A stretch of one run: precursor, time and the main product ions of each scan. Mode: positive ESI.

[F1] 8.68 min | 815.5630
Strong [above 30% of base peak]: [815.565]
Weak [below 10%]: [117.089 / 175.132 / 226.952 / 294.942 / 325.217 / 371.233 / 496.331 / 563.369 / 583.887 / 786.552 / 812.565 / 813.084 / 813.577]

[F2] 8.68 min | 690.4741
Strong [above 30% of base peak]: [690.474]
Medium [10-30%]: [226.954]
Weak [below 10%]: [87.046 / 115.080 / 157.120 / 183.993 / 216.925 / 284.810 / 337.092 / 469.312 / 686.388 / 686.795 / 688.022 / 688.499]

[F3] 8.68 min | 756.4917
Strong [above 30% of base peak]: [756.497]
Medium [10-30%]: [337.104 / 754.029]
Weak [below 10%]: [90.977 / 158.963 / 226.947 / 229.138 / 338.111 / 489.237 / 708.789 / 733.491 / 733.998 / 752.659 / 754.519]

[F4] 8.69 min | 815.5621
Strong [above 30% of base peak]: [815.565]
Weak [below 10%]: [99.084 / 117.089 / 175.132 / 184.887 / 226.954 / 233.177 / 363.935 / 447.303 / 496.331 / 737.496 / 813.088 / 813.497 / 813.587]

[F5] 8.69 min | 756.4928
Strong [above 30% of base peak]: [756.495]
Medium [10-30%]: [337.104]
Weak [below 10%]: [80.950 / 87.044 / 226.925 / 226.949 / 316.205 / 338.105 / 352.900 / 545.360 / 733.489 / 734.002 / 754.013 / 754.522]

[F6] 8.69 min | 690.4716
Strong [above 30% of base peak]: [690.471]
Weak [below 10%]: [157.123 / 184.886 / 226.948 / 338.894 / 352.803 / 352.904 / 372.248 / 421.803 / 591.653 / 596.260 / 643.450 / 688.430 / 688.484]

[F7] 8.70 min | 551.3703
Strong [above 30% of base peak]: [551.372]
Medium [10-30%]: [549.424]
Weak [below 10%]: [140.992 / 186.205 / 200.952 / 218.924 / 226.119 / 282.277 / 352.908 / 388.233 / 534.151 / 534.334 / 535.994 / 539.404]

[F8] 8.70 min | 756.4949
Strong [above 30% of base peak]: [756.496]
Medium [10-30%]: [87.044 / 754.013]
Weak [below 10%]: [81.029 / 200.119 / 203.129 / 226.951 / 229.142 / 337.105 / 338.102 / 733.495 / 733.992 / 734.489 / 754.516]

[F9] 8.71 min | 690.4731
Strong [above 30% of base peak]: [690.473]
Weak [below 10%]: [87.044 / 158.966 / 161.024 / 177.116 / 184.890 / 206.122 / 337.117 / 643.402 / 643.443 / 687.133 / 687.485 / 687.990 / 688.501]

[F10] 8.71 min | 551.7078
Strong [above 30% of base peak]: [551.707]
Weak [below 10%]: [216.930 / 218.918 / 286.172 / 295.265 / 331.191 / 332.828 / 342.233 / 380.253 / 399.192 / 429.310 / 511.161 / 530.313 / 549.429]

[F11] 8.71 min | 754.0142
Strong [above 30% of base peak]: [87.043 / 117.087 / 200.117 / 226.952 / 337.107 / 338.113 / 704.466 / 733.486 / 733.990 / 751.529]
Medium [10-30%]: [252.867 / 310.837 / 614.815 / 621.059]

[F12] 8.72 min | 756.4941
Strong [above 30% of base peak]: [756.495]
Medium [10-30%]: [754.016 / 754.521]
Weak [below 10%]: [87.042 / 226.950 / 229.142 / 287.196 / 337.105 / 338.111 / 362.920 / 733.499 / 733.991 / 734.498 / 753.487]

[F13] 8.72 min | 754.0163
Strong [above 30% of base peak]: [87.045 / 226.958 / 337.105 / 733.488 / 733.993 / 754.016]
Medium [10-30%]: [184.893 / 203.124 / 229.138 / 338.104 / 346.795 / 704.488 / 704.963 / 751.544]

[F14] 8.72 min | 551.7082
Strong [above 30% of base peak]: [551.708]
Weak [below 10%]: [90.979 / 185.122 / 216.921 / 239.247 / 258.163 / 262.870 / 283.273 / 296.254 / 296.323 / 298.351 / 370.848 / 374.898 / 549.411]

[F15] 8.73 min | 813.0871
Strong [above 30% of base peak]: [117.092 / 215.141 / 226.951 / 244.166 / 273.186 / 583.401 / 621.415 / 813.089]
Medium [10-30%]: [175.134 / 216.922 / 313.195 / 331.228 / 505.331 / 544.654]

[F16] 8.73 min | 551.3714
Strong [above 30% of base peak]: [551.373]
Weak [below 10%]: [87.042 / 117.094 / 215.148 / 216.921 / 217.930 / 226.958 / 247.828 / 280.904 / 302.222 / 327.951 / 416.799 / 484.242 / 509.024]

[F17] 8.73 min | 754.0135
Strong [above 30% of base peak]: [87.043 / 733.488 / 733.998 / 754.014]
Medium [10-30%]: [101.098 / 145.084 / 216.921 / 226.950 / 258.164 / 337.107 / 338.109 / 704.477 / 734.491 / 735.502]

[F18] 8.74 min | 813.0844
Strong [above 30% of base peak]: [813.078]
Medium [10-30%]: [157.126 / 158.962 / 175.131 / 226.954 / 235.156 / 273.192 / 346.790 / 429.282 / 447.290 / 505.350 / 737.499 / 795.565 / 809.564]

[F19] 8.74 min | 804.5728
Strong [above 30% of base peak]: [117.089 / 215.146]
Medium [10-30%]: [158.965 / 175.136 / 186.125 / 226.952 / 233.176 / 244.168 / 273.183 / 291.217 / 360.252 / 389.262 / 505.336 / 801.554]

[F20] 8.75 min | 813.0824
Strong [above 30% of base peak]: [813.084]
Medium [10-30%]: [117.091 / 184.888 / 215.145 / 226.950 / 273.185 / 302.709 / 331.235 / 349.256 / 389.256 / 737.498 / 805.075 / 810.573 / 811.052]

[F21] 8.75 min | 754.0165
Strong [above 30% of base peak]: [87.045 / 337.104 / 733.487 / 733.999 / 754.022]
Medium [10-30%]: [81.030 / 158.965 / 200.123 / 704.463 / 704.968 / 710.993 / 733.941 / 734.495 / 751.532]

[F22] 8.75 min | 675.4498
Strong [above 30% of base peak]: [675.450]
Medium [10-30%]: [337.103 / 365.136]
Weak [below 10%]: [157.127 / 184.887 / 200.946 / 226.949 / 235.158 / 269.225 / 460.895 / 573.897 / 583.537 / 640.918 / 673.445]

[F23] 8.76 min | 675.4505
Strong [above 30% of base peak]: [675.449]
Medium [10-30%]: [672.980]
Weak [below 10%]: [157.125 / 158.967 / 184.883 / 206.140 / 226.948 / 264.183 / 337.102 / 365.134 / 404.914 / 673.432 / 673.471 / 673.528]

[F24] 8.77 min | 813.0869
Strong [above 30% of base peak]: [621.424 / 813.084]
Medium [10-30%]: [117.089 / 137.122 / 184.890 / 233.181 / 269.140 / 389.268 / 503.331 / 505.339 / 563.393 / 737.515 / 805.578 / 811.559]

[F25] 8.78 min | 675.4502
Strong [above 30% of base peak]: [675.449]
Weak [below 10%]: [99.081 / 115.074 / 132.987 / 137.057 / 157.119 / 200.865 / 206.138 / 337.101 / 365.131 / 652.449 / 672.971 / 673.472 / 673.520]

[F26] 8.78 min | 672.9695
Strong [above 30% of base peak]: [669.420 / 669.934 / 670.442]
Medium [10-30%]: [99.079 / 115.077 / 157.124 / 184.887 / 226.950 / 652.429 / 670.351 / 670.787 / 670.939 / 671.442 / 672.976]

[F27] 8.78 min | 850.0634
Strong [above 30% of base peak]: [815.565 / 816.061 / 816.569 / 817.066]
Medium [10-30%]: [808.014 / 815.050 / 846.083 / 846.561]
Weak [below 10%]: [159.965 / 226.952 / 227.949 / 252.872 / 362.920 / 814.553]

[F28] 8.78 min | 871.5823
Strong [above 30% of base peak]: [533.253 / 593.277 / 871.578]
Medium [10-30%]: [158.963 / 216.923 / 226.947 / 362.927 / 459.216 / 592.276 / 594.282 / 822.568 / 867.569 / 868.694 / 869.716]

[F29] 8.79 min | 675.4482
Strong [above 30% of base peak]: [675.449]
Weak [below 10%]: [90.977 / 99.078 / 100.081 / 184.888 / 206.141 / 235.160 / 264.187 / 311.175 / 337.104 / 365.134 / 631.421 / 672.985 / 673.474]

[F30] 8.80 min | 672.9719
Strong [above 30% of base peak]: [669.430 / 669.930 / 670.437 / 672.976]
Medium [10-30%]: [80.957 / 157.122 / 200.951 / 215.157 / 346.787 / 623.424 / 652.448 / 652.941 / 669.326 / 671.441]

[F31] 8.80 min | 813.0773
Strong [above 30% of base peak]: [99.080 / 101.097 / 158.961 / 175.131 / 244.171 / 291.214 / 331.211 / 337.093 / 389.243 / 563.396 / 580.924 / 621.415 / 811.046 / 813.078]

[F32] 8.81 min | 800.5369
Strong [above 30% of base peak]: [800.541]
Medium [10-30%]: [117.089 / 226.951]
Weak [below 10%]: [184.890 / 362.924 / 430.916 / 447.300 / 498.921 / 505.335 / 563.383 / 738.550 / 778.038 / 798.075 / 798.591]

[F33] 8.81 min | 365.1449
Strong [above 30% of base peak]: [90.977 / 158.964 / 184.887 / 226.951 / 363.256]
Medium [10-30%]: [195.060 / 211.097 / 320.886 / 363.147]
Weak [below 10%]: [90.955 / 102.078 / 199.972 / 252.866 / 297.002]

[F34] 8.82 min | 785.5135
Strong [above 30% of base peak]: [785.514]
Medium [10-30%]: [87.043 / 783.537]
Weak [below 10%]: [184.889 / 226.952 / 229.142 / 365.130 / 733.997 / 762.524 / 763.846 / 764.020 / 764.533 / 783.026 / 783.191]

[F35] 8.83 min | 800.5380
Strong [above 30% of base peak]: [800.536]
Medium [10-30%]: [226.952]
Weak [below 10%]: [99.081 / 184.890 / 200.950 / 215.146 / 233.174 / 252.868 / 362.927 / 388.855 / 430.913 / 777.564 / 797.569 / 798.065]

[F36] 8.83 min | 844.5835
Strong [above 30% of base peak]: [365.132 / 841.575 / 844.577]
Medium [10-30%]: [226.949 / 366.138 / 816.057 / 840.893 / 841.238 / 841.908 / 842.258]
Weak [below 10%]: [603.912 / 815.554 / 822.577 / 823.223]

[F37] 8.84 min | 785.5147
Strong [above 30% of base peak]: [785.515]
Medium [10-30%]: [783.039 / 783.536]
Weak [below 10%]: [87.044 / 88.047 / 184.888 / 226.949 / 762.514 / 763.017 / 763.518 / 763.841 / 764.196 / 782.859 / 783.202]

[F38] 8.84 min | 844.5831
Strong [above 30% of base peak]: [844.582]
Medium [10-30%]: [822.229]
Weak [below 10%]: [365.141 / 815.562 / 816.056 / 822.571 / 840.586 / 840.908 / 841.232 / 841.575 / 841.914 / 842.117 / 842.249 / 842.592]

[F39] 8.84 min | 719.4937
Strong [above 30% of base peak]: [264.267 / 719.494]
Medium [10-30%]: [252.267 / 536.508 / 698.557 / 717.514]
Weak [below 10%]: [203.130 / 226.950 / 243.946 / 265.268 / 446.812 / 514.709 / 519.491 / 717.802]

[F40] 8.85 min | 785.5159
Strong [above 30% of base peak]: [785.514]
Weak [below 10%]: [87.045 / 184.888 / 203.125 / 226.954 / 258.163 / 287.188 / 733.491 / 756.494 / 762.517 / 763.013 / 763.850 / 783.038 / 783.537]

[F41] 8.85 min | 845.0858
Strong [above 30% of base peak]: [845.084]
Medium [10-30%]: [843.566]
Weak [below 10%]: [117.087 / 226.951 / 822.251 / 822.565 / 822.903 / 841.238 / 841.584 / 841.917 / 842.101 / 842.241 / 842.608 / 843.095]

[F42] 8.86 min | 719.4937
Strong [above 30% of base peak]: [719.493]
Weak [below 10%]: [87.044 / 226.952 / 252.875 / 293.221 / 310.838 / 456.839 / 582.789 / 698.557 / 699.563 / 700.978 / 717.004 / 717.470 / 717.516]

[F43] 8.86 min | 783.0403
Strong [above 30% of base peak]: [87.044 / 762.509 / 763.011 / 779.503 / 783.034]
Medium [10-30%]: [226.951 / 258.156 / 733.487 / 733.992 / 739.523 / 763.519 / 764.185 / 779.019 / 781.535]

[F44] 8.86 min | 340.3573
Strong [above 30% of base peak]: [340.356]
Medium [10-30%]: [338.104]
Weak [below 10%]: [83.085 / 88.073 / 95.088 / 182.896 / 202.982 / 216.137 / 241.033 / 299.152 / 301.024 / 323.274 / 338.220 / 338.346]

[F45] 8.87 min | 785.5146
Strong [above 30% of base peak]: [785.516]
Medium [10-30%]: [783.036 / 783.542]
Weak [below 10%]: [87.045 / 226.952 / 229.144 / 733.491 / 733.997 / 739.511 / 762.514 / 763.013 / 763.514 / 782.855 / 783.470]

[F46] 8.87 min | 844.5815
Strong [above 30% of base peak]: [844.584]
Weak [below 10%]: [117.094 / 226.953 / 429.283 / 822.569 / 822.900 / 823.217 / 840.897 / 841.230 / 841.567 / 841.918 / 842.107 / 842.247 / 842.609]

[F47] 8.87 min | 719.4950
Strong [above 30% of base peak]: [719.497]
Weak [below 10%]: [184.892 / 226.952 / 233.172 / 243.942 / 264.263 / 302.862 / 351.242 / 419.251 / 708.493 / 715.517 / 717.027 / 717.512 / 717.675]

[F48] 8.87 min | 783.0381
Strong [above 30% of base peak]: [87.045 / 762.513 / 763.012 / 783.046]
Medium [10-30%]: [203.128 / 226.951 / 243.942 / 719.522 / 733.491 / 734.489 / 739.508 / 763.507 / 779.534 / 780.526]

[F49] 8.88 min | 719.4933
Strong [above 30% of base peak]: [719.493]
Weak [below 10%]: [87.045 / 99.077 / 157.120 / 184.888 / 216.902 / 226.954 / 252.878 / 264.180 / 322.234 / 345.240 / 419.253 / 717.024 / 717.513]

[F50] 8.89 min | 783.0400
Strong [above 30% of base peak]: [87.043 / 762.512 / 763.014 / 783.035]
Medium [10-30%]: [258.159 / 365.143 / 710.993 / 733.495 / 741.014 / 763.513 / 763.839 / 779.005 / 779.519 / 780.581]

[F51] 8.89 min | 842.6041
Strong [above 30% of base peak]: [117.089 / 175.134 / 226.950 / 389.253 / 447.298 / 822.926 / 840.904 / 842.595]
Medium [10-30%]: [505.354 / 621.408 / 679.471 / 757.510 / 839.592 / 840.559]

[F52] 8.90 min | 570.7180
Strong [above 30% of base peak]: [570.718]
Weak [below 10%]: [81.030 / 119.074 / 158.962 / 184.890 / 200.947 / 206.114 / 226.950 / 233.179 / 311.302 / 331.210 / 440.965 / 567.351 / 568.573]

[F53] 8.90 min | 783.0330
Strong [above 30% of base peak]: [87.044 / 762.509 / 763.017 / 763.519 / 764.197 / 779.505 / 781.517]
Medium [10-30%]: [158.961 / 226.950 / 258.164 / 763.456 / 764.041 / 780.461 / 780.528]

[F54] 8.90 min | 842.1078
Strong [above 30% of base peak]: [117.092 / 162.998 / 175.136 / 226.954 / 430.916 / 505.334 / 563.371 / 621.414 / 622.411 / 756.994 / 822.239 / 840.250]
Medium [10-30%]: [365.128 / 737.498]

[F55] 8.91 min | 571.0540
Strong [above 30% of base peak]: [571.054]
Weak [below 10%]: [81.033 / 117.090 / 215.149 / 216.926 / 226.949 / 244.162 / 247.835 / 273.187 / 447.295 / 551.577 / 568.556 / 569.320 / 569.532]

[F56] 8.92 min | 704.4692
Strong [above 30% of base peak]: [704.471]
Medium [10-30%]: [226.951 / 365.144 / 702.501]
Weak [below 10%]: [87.045 / 158.962 / 200.944 / 337.109 / 362.922 / 430.911 / 434.943 / 681.969 / 701.480 / 701.994]

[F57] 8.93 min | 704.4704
Strong [above 30% of base peak]: [704.470]
Medium [10-30%]: [226.953 / 701.991]
Weak [below 10%]: [99.084 / 157.120 / 184.887 / 294.953 / 362.924 / 365.142 / 430.910 / 432.922 / 681.461 / 701.494 / 702.493]

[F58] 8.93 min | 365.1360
Strong [above 30% of base peak]: [365.136]
Medium [10-30%]: [226.952]
Weak [below 10%]: [80.952 / 90.007 / 90.977 / 158.963 / 184.892 / 243.107 / 252.882 / 311.868 / 332.665 / 362.802 / 363.173 / 363.242]

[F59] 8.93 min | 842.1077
Strong [above 30% of base peak]: [226.954 / 842.111]
Medium [10-30%]: [117.091 / 158.963 / 173.120 / 273.166 / 313.199 / 337.113 / 362.928 / 447.287 / 505.333 / 822.577 / 833.596 / 839.927]

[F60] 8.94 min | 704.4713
Strong [above 30% of base peak]: [704.468]
Medium [10-30%]: [226.950 / 702.493]
Weak [below 10%]: [158.964 / 184.889 / 206.132 / 362.923 / 365.133 / 430.862 / 430.912 / 681.474 / 681.975 / 701.477 / 701.989]

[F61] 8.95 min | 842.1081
Strong [above 30% of base peak]: [186.122 / 842.111]
Medium [10-30%]: [158.965 / 175.131 / 273.189 / 388.242 / 389.250 / 621.423 / 679.462 / 737.492 / 822.245 / 822.896 / 839.263 / 839.593]

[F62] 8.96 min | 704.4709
Strong [above 30% of base peak]: [704.477]
Medium [10-30%]: [226.951 / 702.486]
Weak [below 10%]: [157.124 / 200.955 / 362.932 / 365.134 / 395.786 / 430.922 / 435.285 / 450.803 / 681.459 / 701.499 / 701.991]

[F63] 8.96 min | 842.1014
Strong [above 30% of base peak]: [226.949 / 842.104]
Medium [10-30%]: [99.081 / 117.090 / 175.135 / 215.150 / 447.292 / 566.891 / 621.413 / 679.465 / 822.248 / 822.557 / 839.555 / 839.595]

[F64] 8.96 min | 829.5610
Strong [above 30% of base peak]: [829.556]
Medium [10-30%]: [90.977 / 108.089 / 117.091 / 158.965 / 226.952 / 244.173 / 273.187 / 826.058 / 827.064 / 827.570]
Weak [below 10%]: [352.801 / 621.416 / 737.492]

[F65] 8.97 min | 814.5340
Strong [above 30% of base peak]: [814.538]
Medium [10-30%]: [812.060 / 812.563]
Weak [below 10%]: [87.046 / 185.885 / 226.946 / 587.553 / 621.411 / 652.602 / 727.490 / 763.504 / 785.501 / 786.029 / 791.531]

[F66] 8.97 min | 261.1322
Strong [above 30% of base peak]: [261.130]
Medium [10-30%]: [90.979]
Weak [below 10%]: [107.965 / 123.042 / 214.189 / 220.170 / 223.920 / 239.025 / 245.154]

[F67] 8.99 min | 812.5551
Strong [above 30% of base peak]: [87.044 / 184.887 / 226.955 / 763.013 / 791.532 / 792.032 / 792.538 / 812.556]
Medium [10-30%]: [150.126 / 337.106 / 621.661 / 678.603 / 793.046 / 809.566]

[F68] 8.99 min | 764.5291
Strong [above 30% of base peak]: [226.951 / 764.523]
Medium [10-30%]: [101.071 / 158.962 / 226.928 / 430.915 / 749.317 / 761.866 / 762.532 / 762.883 / 763.013]
Weak [below 10%]: [320.860 / 761.080 / 761.598]

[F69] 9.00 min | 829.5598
Strong [above 30% of base peak]: [829.560]
Medium [10-30%]: [226.951 / 827.583]
Weak [below 10%]: [90.976 / 117.089 / 158.964 / 200.949 / 284.809 / 407.300 / 558.850 / 805.536 / 806.559 / 807.044 / 807.557]

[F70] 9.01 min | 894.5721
Strong [above 30% of base peak]: [226.950 / 539.243 / 540.243 / 894.563]
Medium [10-30%]: [158.963 / 362.924 / 510.199 / 587.557 / 615.247 / 814.535 / 815.029 / 815.540]
Weak [below 10%]: [346.784 / 812.397]

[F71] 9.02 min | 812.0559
Strong [above 30% of base peak]: [87.044 / 791.534 / 792.028 / 792.539 / 812.057]
Medium [10-30%]: [203.125 / 441.317 / 496.342 / 740.563 / 741.572 / 762.514 / 763.026 / 763.526 / 793.041]

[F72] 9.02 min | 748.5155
Strong [above 30% of base peak]: [748.515]
Medium [10-30%]: [184.889 / 252.872 / 678.599 / 744.841 / 745.159]
Weak [below 10%]: [352.893 / 355.736 / 671.488 / 679.596 / 683.625 / 725.857 / 745.510 / 745.557]

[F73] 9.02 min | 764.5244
Strong [above 30% of base peak]: [764.532]
Medium [10-30%]: [101.068 / 226.951 / 761.860 / 762.191 / 762.531 / 762.868]
Weak [below 10%]: [81.032 / 184.890 / 216.927 / 284.819 / 352.805 / 728.476 / 745.191]

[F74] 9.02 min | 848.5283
Strong [above 30% of base peak]: [844.583 / 845.086 / 845.590]
Medium [10-30%]: [814.532 / 815.035 / 846.094]
Weak [below 10%]: [184.886 / 226.948 / 815.541 / 816.062 / 844.087 / 844.977 / 845.195 / 846.589]

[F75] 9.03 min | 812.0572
Strong [above 30% of base peak]: [791.532 / 792.037 / 792.533 / 812.052]
Medium [10-30%]: [87.043 / 158.959 / 200.955 / 203.127 / 337.108 / 678.606 / 740.557 / 741.568 / 762.517 / 769.035]

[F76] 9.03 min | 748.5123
Strong [above 30% of base peak]: [748.514]
Medium [10-30%]: [745.507]
Weak [below 10%]: [157.102 / 158.965 / 184.887 / 226.949 / 284.816 / 322.208 / 608.834 / 678.604 / 679.605 / 744.505 / 744.832 / 745.152]

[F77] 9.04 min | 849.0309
Strong [above 30% of base peak]: [814.537 / 844.582 / 845.083 / 845.586]
Medium [10-30%]: [815.036 / 815.536 / 816.037 / 846.084]
Weak [below 10%]: [175.130 / 226.947 / 808.000 / 822.550 / 822.916 / 846.583]

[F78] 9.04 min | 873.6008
Strong [above 30% of base peak]: [593.277 / 871.574 / 873.601]
Medium [10-30%]: [533.255 / 534.261 / 592.268 / 594.278]
Weak [below 10%]: [226.952 / 459.219 / 460.226 / 461.227 / 535.259 / 595.276 / 871.121]

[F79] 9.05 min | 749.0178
Strong [above 30% of base peak]: [749.019]
Medium [10-30%]: [226.953 / 747.493]
Weak [below 10%]: [447.903 / 546.657 / 744.844 / 745.132 / 745.168 / 745.558 / 745.845 / 746.050 / 746.177 / 746.540 / 747.045]

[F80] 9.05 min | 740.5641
Strong [above 30% of base peak]: [157.122 / 177.116 / 737.501 / 740.573]
Medium [10-30%]: [82.946 / 137.105 / 200.950 / 226.952 / 250.251 / 345.234 / 737.537 / 737.611 / 738.503 / 739.011]

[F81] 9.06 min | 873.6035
Strong [above 30% of base peak]: [593.274 / 871.577 / 873.603]
Medium [10-30%]: [533.256 / 594.282]
Weak [below 10%]: [226.951 / 447.217 / 459.216 / 460.220 / 461.234 / 534.260 / 592.269 / 595.280 / 871.130]

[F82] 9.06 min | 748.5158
Strong [above 30% of base peak]: [748.512]
Medium [10-30%]: [746.038]
Weak [below 10%]: [216.924 / 218.922 / 226.954 / 252.875 / 293.698 / 429.742 / 524.820 / 678.603 / 725.145 / 744.827 / 745.178 / 745.503]

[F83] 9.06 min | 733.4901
Strong [above 30% of base peak]: [226.952 / 733.492]
Medium [10-30%]: [731.018 / 731.501]
Weak [below 10%]: [158.962 / 200.955 / 206.137 / 320.865 / 430.904 / 660.444 / 698.457 / 698.947 / 710.502 / 730.975]

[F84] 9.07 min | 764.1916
Strong [above 30% of base peak]: [764.184]
Medium [10-30%]: [101.070 / 184.883 / 226.953 / 761.865 / 762.525]
Weak [below 10%]: [81.031 / 117.097 / 200.124 / 362.920 / 370.795 / 387.229 / 752.957 / 762.198]

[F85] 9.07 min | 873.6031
Strong [above 30% of base peak]: [593.276 / 871.575 / 873.603]
Medium [10-30%]: [533.255 / 594.278]
Weak [below 10%]: [226.951 / 459.221 / 460.230 / 461.229 / 534.258 / 535.261 / 592.268 / 595.284 / 871.116]

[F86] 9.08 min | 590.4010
Strong [above 30% of base peak]: [587.549 / 588.554 / 590.402]
Weak [below 10%]: [184.889 / 216.919 / 252.877 / 320.870 / 352.901 / 388.856 / 456.839 / 587.448 / 588.270 / 588.394 / 588.888]

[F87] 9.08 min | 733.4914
Strong [above 30% of base peak]: [733.492]
Medium [10-30%]: [226.952 / 731.013]
Weak [below 10%]: [157.122 / 158.963 / 184.883 / 215.124 / 284.809 / 319.698 / 430.919 / 710.485 / 711.492 / 729.526 / 731.526]

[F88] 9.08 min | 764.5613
Strong [above 30% of base peak]: [764.562]
Medium [10-30%]: [226.950]
Weak [below 10%]: [90.977 / 101.072 / 117.093 / 200.953 / 352.808 / 430.918 / 496.344 / 525.350 / 762.188 / 762.496 / 762.562 / 762.883]

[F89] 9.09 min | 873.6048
Strong [above 30% of base peak]: [871.574 / 873.604]
Medium [10-30%]: [533.253 / 593.273]
Weak [below 10%]: [117.093 / 226.952 / 447.215 / 460.222 / 461.232 / 505.227 / 534.254 / 592.269 / 594.280 / 871.127]

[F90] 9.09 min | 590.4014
Strong [above 30% of base peak]: [587.548 / 588.556 / 590.404]
Weak [below 10%]: [184.891 / 226.952 / 228.826 / 352.891 / 389.251 / 390.254 / 574.910 / 587.430 / 588.393 / 588.688 / 588.892]

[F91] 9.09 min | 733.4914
Strong [above 30% of base peak]: [733.491]
Medium [10-30%]: [226.953 / 731.515]
Weak [below 10%]: [90.976 / 158.964 / 184.887 / 362.920 / 430.919 / 498.901 / 689.442 / 710.498 / 710.983 / 731.018 / 731.468]

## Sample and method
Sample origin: Homo sapiens
Acquired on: maXis
Study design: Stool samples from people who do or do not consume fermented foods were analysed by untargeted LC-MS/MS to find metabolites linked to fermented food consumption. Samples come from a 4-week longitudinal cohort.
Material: feces
Dataset: Danone fermentation study
Tags: fecal, fermentation, fermented foods
MassIVE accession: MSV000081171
